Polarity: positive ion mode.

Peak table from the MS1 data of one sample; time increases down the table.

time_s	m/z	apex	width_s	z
251	789.084	4.6e4	2	1
251	567.934	4.6e4	3	-
251	562.495	4.6e4	3	-
251	980.607	4.4e4	3	-
251	568.079	4.3e4	3	-
251	788.885	4.3e4	3	-
251	980.357	4.0e4	3	2
251	788.294	4.0e4	2	-
251	991.613	3.9e4	3	1
251	659.414	3.6e4	2	-
251	562.210	3.5e4	2	-
251	797.100	3.4e4	2	-
251	667.419	3.2e4	2	-
251	571.934	3.2e4	2	-
251	568.501	3.1e4	3	-
251	578.785	3.1e4	2	-
251	970.587	2.9e4	2	-
251	657.087	2.9e4	2	-
251	578.933	2.9e4	2	-
251	574.083	2.6e4	2	-
251	560.062	2.6e4	2	-
251	798.093	2.6e4	2	-
251	657.570	2.5e4	2	-
251	787.692	2.5e4	2	-
251	779.689	2.4e4	2	-
251	566.350	2.4e4	2	-
251	796.494	2.4e4	2	-
251	567.785	2.4e4	2	-
251	563.773	2.4e4	2	-
251	565.645	2.3e4	2	-
251	642.892	2.3e4	2	-
251	648.559	2.1e4	2	-
251	563.913	2.1e4	2	-
251	656.582	2.0e4	2	-
251	772.072	2.0e4	2	-
251	565.930	1.8e4	1	-
251	796.696	4.5e4	2	-
251	575.784	4.5e4	2	-
251	575.641	4.4e4	2	-
251	574.786	4.4e4	3	-
251	580.655	4.3e4	3	-
251	575.216	4.3e4	2	-
251	805.704	4.2e4	2	-
251	582.076	4.1e4	2	-
251	581.081	4.0e4	2	-
251	581.929	3.9e4	3	-
251	797.690	3.8e4	2	-
251	581.786	3.8e4	2	-
251	580.800	3.7e4	2	-
251	991.361	3.7e4	3	2
251	666.753	3.5e4	2	-
251	574.222	3.4e4	2	-
251	788.686	3.4e4	2	-
251	674.096	3.4e4	3	-
251	674.756	3.3e4	2	3
251	664.250	3.3e4	2	-
251	574.364	3.2e4	3	-
251	806.696	3.0e4	2	-
251	575.925	3.0e4	3	-
251	981.598	2.8e4	3	-
251	797.492	2.8e4	2	-
251	574.510	2.7e4	3	-
251	580.941	2.7e4	2	-
251	569.634	2.7e4	2	-
251	992.852	2.5e4	2	-
251	569.068	2.5e4	2	-
251	574.651	2.5e4	2	-
251	581.647	2.5e4	2	-
251	569.206	2.4e4	2	-
251	572.782	2.4e4	2	-
251	572.641	2.4e4	2	-
251	572.500	2.4e4	2	-
251	575.500	2.3e4	3	-
251	806.898	2.2e4	2	-
251	806.300	2.2e4	3	-
251	559.778	2.1e4	2	-
251	672.238	2.1e4	2	-
251	582.635	2.0e4	3	-
251	585.221	1.9e4	3	-
251	991.111	1.9e4	2	1
251	578.637	1.9e4	2	-
251	806.102	1.8e4	2	-
251	665.241	1.8e4	1	-
251	584.651	1.7e4	2	-
251	578.219	1.7e4	2	-
252	681.597	5.3e4	3	3
252	587.798	4.8e4	3	-
252	689.104	4.8e4	3	2
252	796.894	4.5e4	3	-
252	587.091	4.2e4	2	-
252	580.517	3.8e4	3	-
252	797.888	3.7e4	3	-
252	581.507	3.7e4	2	-
252	588.215	3.5e4	3	-
252	814.505	3.5e4	2	1
252	814.308	3.3e4	3	-
252	806.496	3.2e4	2	-
252	682.100	3.1e4	2	-
252	675.916	3.0e4	3	3
252	805.905	2.9e4	2	-
